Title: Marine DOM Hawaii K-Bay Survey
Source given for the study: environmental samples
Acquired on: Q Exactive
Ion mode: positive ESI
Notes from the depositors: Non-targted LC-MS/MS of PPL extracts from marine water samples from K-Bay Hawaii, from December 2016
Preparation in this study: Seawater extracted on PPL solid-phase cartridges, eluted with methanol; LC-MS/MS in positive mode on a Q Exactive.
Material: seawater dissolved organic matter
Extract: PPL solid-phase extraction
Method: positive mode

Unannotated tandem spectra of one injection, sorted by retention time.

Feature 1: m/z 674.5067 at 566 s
strong (>30%): 117.091 175.133
medium (5-30%): 115.075 118.094 233.175 447.347
weak (<5%): 99.080 101.096 176.136 291.217

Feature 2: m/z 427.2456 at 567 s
strong (>30%): 102.001 214.126
medium (5-30%): 215.129
weak (<5%): 116.053

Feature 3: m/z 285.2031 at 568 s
strong (>30%): 285.203
weak (<5%): 109.028

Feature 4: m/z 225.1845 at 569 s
strong (>30%): 95.086 109.065 109.101 123.080 137.096
medium (5-30%): 81.070 83.049 83.086 93.070 95.049 97.065 97.101 107.086 110.068 110.104 111.081 119.086 121.101 123.117 133.101 135.117 138.099 147.117 149.133 151.112 179.180 189.164 207.174 225.184
weak (<5%): 85.101 113.060 137.132 152.115 161.970 163.148 165.127

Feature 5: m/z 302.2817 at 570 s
strong (>30%): 302.283
weak (<5%): 81.070 83.086 93.070 95.086 97.101 105.070 107.086 109.101 111.044 119.086 121.101 133.101 145.101 147.117 161.096 225.127 243.138 261.147 284.237 285.149 285.185 285.220

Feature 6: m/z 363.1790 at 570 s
strong (>30%): 249.110 363.178
medium (5-30%): 90.977 250.113 346.252
weak (<5%): 81.070 95.085 107.085 109.065 109.101 119.086 133.101 137.058 149.023 158.964 175.074 231.100 248.102 265.976 307.112 345.169

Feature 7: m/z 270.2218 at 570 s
strong (>30%): 270.221
medium (5-30%): 195.138
weak (<5%): 81.070 83.086 93.070 95.086 97.065 107.085 109.101 111.081 119.086 121.101 123.117 127.076 133.101 135.102 139.075 149.133 153.055 159.117 167.143 169.102 171.104 185.120 199.134 211.057 211.112 213.150 229.122

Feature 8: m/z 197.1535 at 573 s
strong (>30%): 197.154
medium (5-30%): 81.070 83.086 95.086 109.101 123.080 127.075 141.091 151.148
weak (<5%): 79.055 83.049 85.028 85.065 91.054 93.070 96.089 97.101 99.080 109.065 110.105 111.080 113.060 115.964 123.117 124.084 126.068 128.079 137.096 137.132 142.095 152.152 153.139 155.143 161.133 179.108 179.143

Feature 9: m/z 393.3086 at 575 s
strong (>30%): 126.053 290.245 335.303 393.308
medium (5-30%): 268.263 269.267 291.248 336.306 377.061
weak (<5%): 95.085 107.086 109.101 121.101 127.056 133.101 135.117 220.946 231.138 249.148 376.299

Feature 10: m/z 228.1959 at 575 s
strong (>30%): 81.070 83.086 95.086 109.101 175.148
medium (5-30%): 79.054 85.065 91.054 93.070 96.089 97.065 97.101 105.070 107.086 110.105 111.080 111.117 119.086 121.101 123.080 123.117 133.101 135.117 137.096 141.091 147.117 149.133 151.148 176.152 185.083 193.159 194.162 197.154 211.169 228.196
weak (<5%): 155.143

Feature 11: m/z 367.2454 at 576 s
strong (>30%): 367.246
medium (5-30%): 350.284
weak (<5%): 81.070 89.060 95.086 105.070 107.086 109.101 119.085 121.101 123.081 131.086 133.101 323.204 327.155 327.193 332.221 349.272 352.181 353.185

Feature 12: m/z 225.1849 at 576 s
strong (>30%): 95.086 123.080
medium (5-30%): 81.070 85.101 93.070 95.049 96.089 97.065 107.086 109.065 109.101 111.080 113.060 119.086 121.101 123.117 124.084 133.101 137.096 147.117 149.133 151.112 179.179 189.164 207.174 225.184
weak (<5%): 83.049 83.086 91.054 97.101 105.070 124.120 135.117 137.132 163.148 165.164

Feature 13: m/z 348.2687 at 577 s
strong (>30%): 348.268
weak (<5%): 81.070 83.049 83.086 89.060 91.054 95.085 107.086 109.101 121.101 133.101 145.101 169.122 285.183 313.178 317.174 330.316 331.188

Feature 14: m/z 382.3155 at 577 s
strong (>30%): 115.112 117.091 173.154
medium (5-30%): 101.096 116.115 174.157 175.133 231.196 364.300 365.290 366.293
weak (<5%): 87.044 97.101 109.101 115.075 118.094 193.143 233.175 251.185

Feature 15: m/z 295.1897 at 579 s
strong (>30%): 85.029 101.023 221.117
medium (5-30%): 83.086 121.101 133.101 137.060 139.112 161.096 165.055 175.112 179.107 193.122 194.126 195.175 203.107 222.121 239.128 295.190
weak (<5%): 86.032 95.085 102.027 105.034 107.086 119.085 137.096 140.115 147.117 176.116 177.127 204.110 240.131 249.185 277.180

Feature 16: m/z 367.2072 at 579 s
strong (>30%): 367.207
medium (5-30%): 350.285 352.182
weak (<5%): 81.070 87.044 95.086 105.070 109.101 119.086 121.101 123.081 133.065 171.117 299.159 327.157 327.194 332.222 337.158 338.164 349.272 351.175 353.186

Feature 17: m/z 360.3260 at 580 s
strong (>30%): 360.326
medium (5-30%): 114.128
weak (<5%): 81.070 83.049 83.086 95.086 97.065 109.101 113.133 115.131 119.086 125.096 126.128 133.101 135.081 136.084 166.123 247.205 248.202 278.248 324.103 342.315 343.075 343.190 343.320

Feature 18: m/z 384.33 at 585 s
strong (>30%): 268.263 384.326
medium (5-30%): 366.316
weak (<5%): 81.070 85.029 93.070 95.086 107.086 109.101 119.086 121.102 133.101 135.081 145.102 221.118 343.133 343.194 367.320

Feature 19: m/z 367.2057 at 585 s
strong (>30%): 367.206
medium (5-30%): 350.285 352.182
weak (<5%): 133.065 337.159 338.161 351.174 353.185

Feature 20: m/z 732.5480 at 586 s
strong (>30%): 117.091 175.133
medium (5-30%): 99.081 115.075 118.095 233.175 447.346
weak (<5%): 97.065 101.096 176.137 291.216 448.349

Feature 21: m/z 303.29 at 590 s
strong (>30%): 303.287
weak (<5%): 81.070 83.086 88.022 91.054 95.086 107.085 109.102 113.096 116.053 119.086 121.101 141.091 159.117 263.143 285.185 285.223 285.298 286.253

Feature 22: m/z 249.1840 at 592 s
strong (>30%): 213.164 249.185
medium (5-30%): 81.070 95.086 107.086 109.101 121.101 133.101 147.117 161.133 163.148 165.127 171.117 173.133 177.164 189.164 203.180 207.174 214.167 221.190 231.174 232.178
weak (<5%): 93.070 105.070 119.086 123.117 135.117 145.101 149.132 157.102 159.117 164.152 174.136 198.140 204.183 209.154

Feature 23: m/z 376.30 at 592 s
strong (>30%): 376.301
weak (<5%): 81.070 87.044 93.070 95.086 107.085 109.065 109.101 119.086 123.117 133.101 135.117 137.096 145.101 147.117 156.138 197.117 335.161 341.173 358.253 358.347

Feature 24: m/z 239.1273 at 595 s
strong (>30%): 193.122 221.117
medium (5-30%): 83.087 95.087 123.080 137.060 137.096 151.112 165.055 194.126 207.138 222.121 239.126
weak (<5%): 81.071 109.065 109.103 111.081 121.101 123.117 125.060 133.101 138.063 147.117 161.116 165.128 175.112 221.189

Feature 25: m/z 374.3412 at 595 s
strong (>30%): 374.342
medium (5-30%): 85.101 114.128
weak (<5%): 80.948 81.070 83.086 87.044 91.054 93.070 95.086 105.070 107.085 109.101 115.131 119.086 121.101 126.127 127.148 134.045 135.081 145.102 149.096 159.117 163.112 166.123 177.128 183.138 195.101 248.201 261.221 292.262 339.155 339.193 356.331 357.336

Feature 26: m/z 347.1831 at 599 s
strong (>30%): 347.183
weak (<5%): 347.348

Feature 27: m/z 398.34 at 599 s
strong (>30%): 398.340
medium (5-30%): 380.331
weak (<5%): 75.100 79.054 81.070 83.085 87.044 91.054 93.070 95.049 95.086 97.101 105.069 107.085 109.065 109.101 111.044 119.085 121.101 125.096 133.101 135.080 145.101 147.117 157.101 199.072 282.278 299.160 343.137 357.203 363.215 381.336

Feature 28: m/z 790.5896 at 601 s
strong (>30%): 117.091 175.133
medium (5-30%): 99.081 115.075 118.094 233.175 447.348
weak (<5%): 87.044 97.065 101.096 176.136 291.217 349.258

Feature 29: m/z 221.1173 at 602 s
strong (>30%): 147.044 165.055
medium (5-30%): 148.048 166.058 203.107
weak (<5%): 119.049 204.110 221.118

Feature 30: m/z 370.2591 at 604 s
strong (>30%): 209.117 237.112 269.138 325.201
medium (5-30%): 159.065 210.121 238.116 270.141 293.174 294.178 326.204 352.300
weak (<5%): 111.044 115.039 153.055 161.096 181.050 191.107 251.128 335.219

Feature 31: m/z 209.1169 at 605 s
strong (>30%): 153.055 209.117
medium (5-30%): 83.049 97.065 107.049 109.028 111.044 125.060 135.044 149.096 163.112 181.122 191.107
weak (<5%): 79.054 81.034 93.070 95.086 107.086 109.065 111.080 112.047 121.101 126.063 127.075 135.117 137.096 145.101 150.066 154.058 164.115 165.092 168.077 175.074 182.126 192.110 193.086

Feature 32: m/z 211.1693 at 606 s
strong (>30%): 95.086 109.101 123.080 127.075 165.164 211.169
medium (5-30%): 81.070 83.049 83.086 85.065 85.101 95.049 96.089 97.101 99.081 109.065 110.105 111.117 113.060 123.117 124.084 125.060 137.096 141.091 155.107 166.167
weak (<5%): 79.054 93.070 124.120 128.079 137.133 140.083 142.094 151.112 154.099 193.159

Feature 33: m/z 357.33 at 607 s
strong (>30%): 215.128 357.334
medium (5-30%): 99.044 183.102 340.300
weak (<5%): 131.070 155.107

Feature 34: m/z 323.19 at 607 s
strong (>30%): 263.164 291.159 305.174
medium (5-30%): 115.039 161.096 189.091 207.102 217.158 231.138 235.096 239.128 245.154 249.112 264.168 279.196 292.162 306.178
weak (<5%): 87.044 95.086 109.101 119.086 133.101 145.101 147.081 179.107 191.106 199.148 203.107 208.105 209.154 217.123 240.131 246.157 247.169 250.116 273.148

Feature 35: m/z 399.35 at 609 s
strong (>30%): 296.294
medium (5-30%): 297.298 381.336 382.348
weak (<5%): 81.070 83.086 85.101 95.086 107.086 109.101

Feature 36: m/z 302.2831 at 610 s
strong (>30%): 302.283
weak (<5%): 81.070 83.086 85.065 93.070 95.086 97.101 105.070 107.086 109.101 119.086 121.101 123.117 131.085 133.101 145.101 147.117 159.117 161.097 161.133 169.101 171.117 173.096 183.117 185.132 187.148 197.133 211.148 215.089 225.128 229.159 243.174 257.191 261.183 285.184 285.222

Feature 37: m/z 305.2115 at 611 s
strong (>30%): 171.138
medium (5-30%): 81.070 87.044 91.054 95.086 99.117 109.101 119.086 193.122 203.164 213.127 241.195 259.205 269.190 270.193 287.201 288.203 289.182
weak (<5%): 93.070 101.060 105.070 107.085 121.101 123.117 127.112 133.101 143.085 145.122 147.117 157.102 159.117 185.096 185.133 187.148 245.190 271.172

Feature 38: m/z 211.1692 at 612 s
strong (>30%): 95.086 109.101 127.075 211.169
medium (5-30%): 81.070 83.086 85.065 85.101 95.049 97.101 98.984 109.065 110.105 111.117 113.060 119.086 123.080 123.117 137.096 137.132 141.091 151.148 165.164
weak (<5%): 79.054 93.070 96.089 124.120 128.079 133.101 135.117 151.112 155.106 161.133 166.167 175.148 193.159

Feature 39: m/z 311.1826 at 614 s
strong (>30%): 98.984 311.182
medium (5-30%): 155.047 211.110 267.172
weak (<5%): 81.070 83.086 95.086 101.060 107.085 109.101 123.117 177.091 209.117 237.112 267.268 270.197 270.315 277.214

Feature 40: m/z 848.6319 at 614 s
strong (>30%): 117.091 175.133
medium (5-30%): 101.096 115.075 118.094 233.175
weak (<5%): 99.081 291.216 343.132 447.345
